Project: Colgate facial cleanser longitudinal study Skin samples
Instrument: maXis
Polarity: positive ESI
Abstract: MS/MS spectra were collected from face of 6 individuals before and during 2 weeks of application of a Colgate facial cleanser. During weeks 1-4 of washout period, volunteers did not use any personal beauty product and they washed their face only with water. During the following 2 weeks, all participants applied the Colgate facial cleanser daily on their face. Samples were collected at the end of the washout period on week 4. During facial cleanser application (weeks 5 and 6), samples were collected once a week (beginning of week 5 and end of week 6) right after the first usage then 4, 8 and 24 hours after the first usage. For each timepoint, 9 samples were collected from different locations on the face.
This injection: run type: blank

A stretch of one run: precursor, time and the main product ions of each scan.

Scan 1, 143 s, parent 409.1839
409.180:999 405.353:37 393.253:117 387.233:103 367.178:122 333.124:159 269.086:112 251.131:100 247.087:110 231.029:154 229.062:93 225.096:46 224.985:81 217.121:95 202.105:154 195.056:117 184.073:88 181.048:271 137.067:154

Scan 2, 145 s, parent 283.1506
283.150:999 281.144:56 279.033:23 265.146:118 252.042:22 249.148:24 248.136:22 247.138:24 247.093:22 246.118:19 245.225:21 244.231:21 237.226:24 236.002:23 227.008:23 225.228:19 225.111:20 223.136:25 211.095:53 207.209:18 206.121:29 197.107:23 185.155:21 183.100:20 162.100:23 159.142:19 143.106:21 111.043:19

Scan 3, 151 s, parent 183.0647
183.063:999 170.051:31 165.088:112 159.967:207 156.892:19 156.070:46 155.072:160 140.048:61 138.098:87 131.970:82 123.043:160 97.969:36

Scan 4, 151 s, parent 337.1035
337.104:999 335.136:77 317.068:31 303.192:125 295.179:38 295.106:38 279.228:41 265.162:51 250.079:19 249.105:39 241.031:27 207.088:41 193.079:43 188.117:72 183.059:55 143.122:43 109.101:66

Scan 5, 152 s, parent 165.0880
165.089:999 147.126:112

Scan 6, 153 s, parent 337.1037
337.104:999 319.285:37 319.101:31 302.200:9 302.159:54 293.049:38 292.120:26 290.094:48 269.015:32 237.026:22 233.107:32 180.088:11 166.062:45 165.085:59 164.035:37 154.120:28 105.069:42 101.054:51 91.048:48

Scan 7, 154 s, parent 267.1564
267.155:838 250.109:99 249.185:33 249.153:75 249.112:999 248.121:33 239.123:35 234.090:36 233.133:31 231.138:45 231.100:69 221.081:50 209.114:33 191.109:39 189.089:53 187.078:65 161.092:40 131.083:36 125.096:31 109.066:31 97.072:30

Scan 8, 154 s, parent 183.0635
183.063:999 170.056:49 167.104:71 167.008:63 166.125:56 165.091:91 159.966:122 156.079:70 155.103:49 155.066:236 152.117:63 141.955:58 140.044:150 137.056:49 125.059:70 123.047:157 96.056:81 95.049:386

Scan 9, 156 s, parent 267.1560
267.155:999 250.114:95 249.110:592 231.139:33 216.079:20 187.076:35 159.081:26 99.043:31

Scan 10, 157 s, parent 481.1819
454.180:225 433.182:261 421.176:181 407.138:202 397.053:202 324.101:175 315.121:747 309.128:305 306.127:246 297.113:261 285.114:234 283.093:234 281.102:178 281.062:166 267.153:575 265.095:362 239.124:181 237.092:237 225.105:323 193.082:187 187.076:193 181.088:205 181.048:213 167.070:210 165.073:219 151.041:326 137.061:999 124.044:219

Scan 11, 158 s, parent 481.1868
479.189:178 461.152:131 337.106:138 328.110:133 316.124:174 315.122:999 309.132:135 307.106:125 301.101:208 297.124:220 277.108:123 268.113:135 266.151:133 265.087:320 241.083:235 239.112:152 225.091:121 209.093:135 205.062:121 187.080:127 181.049:144 167.076:162 165.086:131 163.041:146 161.057:158 138.063:162 137.058:993 107.051:158

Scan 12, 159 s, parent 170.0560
170.054:999 155.032:200 153.085:165 151.117:63 143.103:98 97.101:135 96.077:145 81.065:130

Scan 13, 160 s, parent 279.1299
279.133:999 263.113:187 262.139:136 260.114:108 259.077:136 258.169:150 251.092:125 243.160:280 237.093:325 235.124:37 221.069:113 218.112:181 217.099:130 211.070:133 194.955:136 186.095:198 167.070:195 163.111:192 161.101:156 157.096:99 133.065:156 128.063:269 125.062:218 124.038:192 115.057:260 99.044:139

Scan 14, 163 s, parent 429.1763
427.347:61 427.226:51 291.125:57 275.050:64 252.137:163 251.126:999 249.112:255 243.081:62 234.117:154 233.114:637 222.126:57 221.121:116 219.099:184 207.105:63 206.086:53 202.091:51 201.122:62 201.084:82 191.115:75 189.087:60 179.058:79 173.096:72 173.059:154 167.070:59 163.996:68 157.065:59 140.047:77 133.046:90

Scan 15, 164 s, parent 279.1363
279.133:999 277.074:94 256.004:73 252.052:72 250.095:84 243.117:88 237.087:156 229.058:61 226.096:111 225.089:174 221.056:67 211.079:265 209.125:80 207.065:65 204.025:57 187.076:47 186.107:136 173.099:69 171.118:50 165.065:58 156.111:61 149.060:79 147.082:73 123.077:68 113.057:65 109.066:102 109.030:72 105.072:58

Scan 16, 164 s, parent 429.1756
427.204:74 412.182:54 411.230:49 377.183:48 285.099:51 279.149:50 269.133:48 265.139:84 265.073:65 252.128:158 251.126:999 249.117:88 233.116:406 219.102:96 213.093:66 207.097:123 201.089:136 193.084:69 184.096:57 181.092:134 181.045:60 175.099:69 175.071:165 173.096:92 159.060:62 133.049:65 128.058:53 127.044:65

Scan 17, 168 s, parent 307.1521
307.149:999 291.125:77 289.144:135 279.029:133 271.182:91 261.222:117 251.125:124 249.107:214 245.116:62 237.024:88 231.138:110 227.132:102 209.151:91 202.087:192 191.140:126 173.088:144 165.091:115 157.086:115 149.023:153 123.043:267 113.054:108 105.068:124 105.028:148

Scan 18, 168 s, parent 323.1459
323.143:999 306.150:136 305.126:87 288.162:93 287.194:51 287.148:49 279.192:98 275.088:79 267.085:100 265.119:138 249.187:100 235.085:125 232.081:136 221.150:106 217.123:108 206.081:136 181.045:367 171.071:125 167.064:134 165.087:121 155.110:170 147.039:104 133.099:138 99.115:132 99.041:95 83.047:117

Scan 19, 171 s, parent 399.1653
397.189:153 337.163:106 321.161:72 301.159:80 299.131:114 255.015:78 252.117:126 251.127:999 234.123:139 233.118:546 207.102:215 205.092:90 203.101:75 203.071:80 201.092:268 195.107:82 194.123:101 187.053:97 183.099:72 181.092:75 181.042:78 175.070:92 173.094:181 173.059:165 172.087:74 167.070:100 149.045:100 145.066:78

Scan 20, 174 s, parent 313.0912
311.178:421 311.148:187 297.151:228 295.135:457 295.078:575 279.157:160 279.134:142 277.121:999 259.116:154 253.125:154 247.199:163 239.096:145 237.088:243 235.133:178 231.090:210 225.073:160 223.244:178 213.093:187 211.167:166 211.081:157 201.093:172 184.090:151 177.092:157 163.074:142 158.115:234 151.036:534 149.059:785 123.042:234

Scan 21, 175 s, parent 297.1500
297.153:999 295.144:271 295.095:229 281.172:139 279.135:622 259.073:168 257.235:177 253.090:168 251.125:155 249.110:261 239.236:354 237.095:213 234.134:297 219.116:200 218.080:139 211.078:151 208.037:155 205.055:251 199.048:148 195.216:180 185.105:190 184.093:313 177.089:570 163.076:239 150.104:168 145.054:229 133.064:235 99.082:258

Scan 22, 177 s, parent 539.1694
539.168:89 507.493:89 457.221:89 397.101:105 375.139:179 343.105:118 327.157:144 327.121:97 301.122:99 297.132:147 295.149:94 295.120:88 293.136:130 287.030:133 268.159:111 267.157:999 237.016:151 220.106:132 219.109:99 199.057:301 193.048:91 182.053:169 181.082:125 181.047:663 169.090:96 155.059:91 143.102:104 137.060:207

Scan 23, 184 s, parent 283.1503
267.162:279 265.183:279 265.151:419 253.087:344 243.230:532 239.099:290 223.140:548 219.214:242 209.118:226 207.099:231 205.191:333 205.079:247 204.111:274 202.086:236 199.072:263 195.014:252 183.122:333 183.100:999 181.166:317 170.099:215 169.088:462 165.091:301 161.057:354 152.012:312 137.088:285 101.057:285 99.041:333 95.085:328

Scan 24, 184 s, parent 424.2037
424.198:56 406.190:77 405.188:128 404.224:34 389.237:32 389.180:33 387.183:133 355.149:149 323.118:45 319.191:34 291.100:35 251.126:104 235.131:31 231.076:49 223.111:32 219.095:69 209.080:32 207.091:61 203.082:70 193.085:76 179.069:52 173.097:41 168.077:69 167.069:999 165.072:44 141.066:50 136.048:38 127.109:45

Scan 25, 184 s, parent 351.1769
351.178:999 349.204:132 349.169:115 349.101:68 335.185:68 334.217:75 333.205:64 333.179:69 331.183:103 319.126:67 317.219:127 317.177:102 311.094:117 305.113:84 294.175:64 293.060:93 282.183:75 270.060:118 237.028:84 223.124:78 212.069:61 191.065:67 184.072:90 183.065:102 182.048:84 147.128:62 147.076:99 123.042:74

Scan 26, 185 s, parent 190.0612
190.062:999 176.045:118 175.039:129 171.104:201 160.048:70 158.056:99 157.027:85 153.086:116 153.064:127 146.978:95 143.105:169 135.076:104 133.097:107 125.095:233 97.101:264

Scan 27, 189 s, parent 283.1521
283.151:999 281.176:76 267.126:96 266.137:87 263.125:78 249.084:97 248.133:114 247.180:72 240.068:95 237.124:83 229.122:92 225.262:97 225.219:95 219.146:99 201.120:102 195.179:133 187.114:72 183.096:137 183.065:92 165.119:79 164.069:80 143.105:85 141.085:69 139.110:73 137.091:96 119.084:79 109.066:121 107.047:205

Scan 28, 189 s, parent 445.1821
443.268:949 443.201:500 443.114:432 425.262:483 425.215:474 410.260:627 409.259:406 403.129:517 369.111:356 330.232:457 314.278:771 290.102:618 284.185:373 283.117:627 272.104:618 261.148:627 244.057:483 233.109:500 205.060:356 199.144:491 184.130:381 177.062:517 171.121:999 168.065:432 166.078:695 163.031:347 113.100:542 81.070:576

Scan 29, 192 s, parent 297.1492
295.148:356 280.137:402 279.133:999 262.129:163 261.148:225 261.123:152 257.243:166 255.236:157 251.136:193 251.107:261 243.111:198 239.236:252 238.222:187 237.142:166 237.092:174 233.149:166 233.119:231 233.095:244 224.076:166 223.114:182 223.077:163 212.071:155 211.133:195 211.067:185 180.117:223 137.059:195 127.111:155 113.094:182

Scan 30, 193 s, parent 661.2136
621.151:78 599.235:87 497.179:76 367.210:102 351.200:129 343.103:162 337.108:112 336.191:89 335.181:131 331.161:113 325.198:78 321.177:94 319.107:113 314.056:80 307.110:76 301.103:106 289.115:76 283.093:83 221.116:88 205.078:77 182.051:119 181.049:999 178.068:117 177.051:117 176.070:80 167.070:226 163.074:137 161.056:102

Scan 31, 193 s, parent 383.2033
383.200:999 381.224:403 381.189:904 379.036:163 367.162:335 333.208:160 328.131:184 325.186:197 295.186:166 289.200:163 266.151:178 251.120:298 233.070:160 231.181:252 223.143:184 205.121:169 199.098:169 195.046:212 193.084:191 183.101:160 183.061:175 177.090:169 173.134:157 173.106:234 167.068:227 163.112:157 123.044:255 95.085:218

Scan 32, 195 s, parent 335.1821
335.180:999 333.180:95 333.110:69 329.139:41 321.161:79 319.187:32 319.151:61 317.218:42 316.160:56 298.210:54 298.172:57 296.107:47 283.147:26 269.054:97 267.097:19 249.149:37 246.139:43 241.124:24 240.143:28 215.181:42 177.088:53 173.071:42 166.055:49 147.092:54 146.086:51 145.051:84

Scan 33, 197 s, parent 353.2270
353.228:999 351.214:279 351.175:161 336.217:34 335.224:112 334.121:48 319.204:43 319.158:37 317.222:43 317.152:65 315.199:47 309.171:90 297.183:39 297.113:50 275.127:36 269.081:44 259.142:77 235.162:37 211.130:42 197.109:52 174.100:51 173.969:45 165.095:101 159.115:42 149.091:53 148.082:40 137.062:80 134.087:84

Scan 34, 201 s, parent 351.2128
351.213:999 349.209:54 349.158:20 335.221:24 335.181:19 334.205:33 333.197:49 323.136:17 297.188:24 289.171:22 288.129:17 281.171:18 280.105:18 275.131:18 274.118:22 269.177:15 251.171:18 237.027:19 236.103:17 235.094:21 221.084:21 217.164:21 180.110:16 165.091:27 161.057:18 159.115:17 145.060:20 99.046:35

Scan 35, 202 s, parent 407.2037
407.201:999 405.249:78 405.195:274 405.136:68 391.259:171 373.188:84 271.158:85 269.153:64 269.077:84 268.063:77 251.126:122 249.145:118 249.074:70 248.141:75 231.099:67 223.168:64 223.128:63 212.094:69 204.002:99 199.137:63 195.131:84 191.026:69 189.130:87 179.079:90 177.058:87 173.092:75 139.077:101 109.059:67

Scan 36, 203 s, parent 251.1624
251.160:999 249.224:83 233.120:70 232.135:47 209.995:48 207.209:61 173.095:88 161.099:164 157.099:70 149.131:64 133.098:60 127.074:78

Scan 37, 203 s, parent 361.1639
332.149:309 327.215:999 325.118:281 317.141:442 309.210:585 307.193:309 307.152:391 305.222:373 305.150:309 301.113:359 299.090:281 285.120:368 258.117:341 251.108:309 236.075:285 218.083:285 181.086:884 177.054:368 175.077:313 167.068:815 163.077:861 149.136:341 137.058:285 125.058:276 123.077:391 109.066:548 101.024:331 95.051:341

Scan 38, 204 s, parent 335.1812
335.183:999 333.169:91 333.136:59 317.212:42 315.195:66 315.121:52 298.136:50 293.123:45 283.183:50 277.140:88 277.098:52 252.158:51 229.064:52 223.182:38 221.083:50 205.119:47 194.116:58 181.052:49 176.116:38 167.065:58 166.102:34 165.090:53 150.066:53 146.099:51 139.074:63 137.061:57 107.082:55 97.063:163

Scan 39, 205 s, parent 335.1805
335.180:999 333.173:64 319.180:71 319.104:57 317.215:152 317.165:61 315.157:42 299.211:38 289.105:75 277.142:37 277.102:97 262.103:51 257.149:41 248.068:64 241.123:37 223.159:46 219.928:38 219.062:70 217.083:50 207.099:44 183.096:41 181.119:46 181.046:58 167.069:102 153.089:51 151.070:94 109.061:46 99.036:74

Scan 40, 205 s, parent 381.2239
381.222:999 379.236:123 379.204:236 379.169:110 365.227:61 361.155:59 347.186:66 343.097:55 341.226:59 335.146:64 331.114:68 303.184:88 296.181:96 267.121:55 245.144:70 236.129:54 227.107:62 225.108:118 217.124:53 204.137:93 189.128:61 171.146:74 167.110:60 166.096:61 151.074:72 145.055:80 123.039:64 121.098:64

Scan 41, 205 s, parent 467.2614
467.258:999 465.251:737 449.245:131 449.110:125 447.242:127 433.254:114 409.234:114 409.112:108 393.236:133 329.074:204 325.157:191 325.087:189 320.152:137 317.145:114 307.100:127 293.181:181 267.130:133 253.084:127 249.146:108 236.106:106 203.077:146 201.161:139 177.055:160 173.097:133 165.094:233 165.054:133 129.069:160 121.096:152

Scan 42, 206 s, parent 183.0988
183.098:999 181.123:93 177.134:189 125.124:93 125.061:153 101.037:119

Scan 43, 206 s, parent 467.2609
467.262:999 465.242:549 465.195:156 465.134:187 449.239:162 447.243:135 401.248:108 364.186:148 335.153:110 317.171:106 306.155:135 292.132:154 289.113:104 279.156:150 269.184:129 267.157:225 251.128:273 239.157:123 237.117:114 207.097:108 195.100:106 189.127:135 185.074:131 165.131:137 163.071:187 139.077:110 133.032:144 99.046:164

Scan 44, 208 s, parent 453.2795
453.281:999 451.266:603 451.220:367 435.271:68 434.220:61 416.244:54 416.150:58 360.145:52 339.126:102 311.033:51 301.175:47 301.106:71 293.138:52 263.135:66 260.173:57 251.117:60 221.076:53 219.133:65 214.954:59 207.095:60 199.145:57 198.050:62 189.080:47 179.062:126 176.044:58 163.037:55 147.111:53 135.116:59

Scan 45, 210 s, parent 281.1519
279.151:420 267.095:256 265.151:243 264.123:168 261.150:270 257.061:225 247.127:283 246.231:225 241.121:473 239.103:190 235.094:371 221.114:247 209.192:177 200.087:270 197.081:221 185.136:186 181.043:398 169.106:363 161.126:243 161.099:345 160.082:168 151.042:203 133.095:252 133.062:774 131.085:208 125.057:363 111.042:327 107.048:999

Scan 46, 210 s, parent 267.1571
267.156:999 251.156:42 251.120:72 249.154:50 248.176:63 209.184:25 207.065:72 187.112:90 185.131:65 167.143:44 162.062:70 144.067:25 138.098:63 125.092:61 110.102:97 105.066:62 99.078:108

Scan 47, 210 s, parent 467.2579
467.261:999 465.248:458 449.289:99 449.246:119 427.174:71 419.231:77 412.288:75 409.213:144 399.079:75 351.194:79 342.144:67 340.139:79 311.142:88 308.161:71 307.154:73 289.171:74 289.143:90 279.164:104 265.140:75 264.094:69 253.083:67 225.156:68 223.133:73 191.077:74 181.050:73 167.104:72 165.093:130 162.064:69

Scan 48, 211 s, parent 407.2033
407.202:999 405.228:109 405.190:155 389.236:147 371.220:81 353.170:82 340.201:72 332.128:86 309.146:85 304.097:85 299.175:69 291.142:76 269.186:93 263.161:119 263.119:137 257.191:69 236.139:82 223.021:86 216.146:86 215.104:69 209.076:89 207.102:75 195.119:118 183.066:173 179.071:67 167.079:71 155.063:88 153.091:79

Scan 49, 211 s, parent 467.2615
467.259:999 465.242:390 449.241:80 447.234:62 421.232:56 409.220:72 401.138:53 367.210:62 366.216:54 352.191:76 351.184:77 341.236:60 335.180:80 328.220:54 310.161:54 285.120:81 266.106:56 252.131:54 243.092:73 238.147:57 236.111:63 227.128:53 185.133:54 173.132:107 167.067:58 162.070:69 139.040:61 125.095:61

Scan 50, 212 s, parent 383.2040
383.204:999 381.226:162 381.185:476 365.158:112 329.208:127 329.166:123 327.113:182 309.128:241 306.137:125 277.152:141 267.150:134 267.114:118 247.163:132 233.131:109 224.099:146 211.031:121 210.083:127 207.094:137 193.127:139 183.096:109 179.063:121 175.131:114 167.061:134 155.106:164 141.093:116 127.070:118 123.084:159 101.060:157

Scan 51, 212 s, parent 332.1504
330.094:139 317.161:319 316.151:225 315.242:166 297.219:347 294.211:260 289.142:166 287.125:284 287.104:205 284.127:212 280.161:222 273.155:222 256.106:160 239.029:191 213.090:291 203.104:364 189.118:180 185.128:163 179.040:281 177.090:194 165.092:212 165.055:229 163.042:170 161.093:180 149.099:201 149.057:999 127.075:472 104.083:232
